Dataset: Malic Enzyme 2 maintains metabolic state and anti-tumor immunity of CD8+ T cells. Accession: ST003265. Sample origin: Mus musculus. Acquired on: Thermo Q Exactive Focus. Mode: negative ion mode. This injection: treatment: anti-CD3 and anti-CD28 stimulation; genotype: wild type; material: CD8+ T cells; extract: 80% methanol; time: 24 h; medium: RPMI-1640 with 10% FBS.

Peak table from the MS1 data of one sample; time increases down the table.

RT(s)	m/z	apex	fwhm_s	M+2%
1388	115.040	8.4e5	6	-
1388	176.984	5.8e5	7	-
1388	73.030	5.2e5	17	-
1389	178.984	2.6e5	15	-
1390	75.009	1.5e6	8	-
1391	96.970	8.2e5	17	-
1392	174.955	4.3e5	23	-
1394	121.030	9.9e5	4	-
1394	179.038	3.0e5	7	-
1397	154.948	2.2e6	10	-
1397	155.002	1.1e6	11	-
1398	201.021	2.7e5	64	-
1399	98.025	8.2e5	7	-
1400	75.009	1.3e6	9	-
1400	176.984	5.9e5	4	-
1404	76.970	1.7e6	17	-
1404	171.103	5.9e5	8	-
1405	138.020	4.9e5	9	-
1405	178.984	2.7e5	10	-
1408	98.025	7.0e5	5	-
1408	138.020	4.8e5	14	-
1411	176.984	6.3e5	12	-
1411	166.984	5.9e5	18	-
1412	73.030	5.1e5	9	-
1412	179.038	3.5e5	56	-
1414	75.009	1.5e6	10	-
1414	121.030	1.1e6	23	-
1414	98.025	9.9e5	16	-
1414	115.040	9.4e5	28	-
1414	111.020	2.5e5	38	-
1414	114.020	2.2e5	228	-
1415	126.905	2.7e5	5	-
1417	83.025	9.5e5	7	-
1417	174.955	4.7e5	18	-
1417	178.984	2.4e5	7	-
1418	76.970	1.7e6	9	-
1418	96.970	7.6e5	17	-
1418	173.958	6.0e5	5	-
1419	171.103	6.7e5	6	-
1419	194.940	1.9e5	17	-
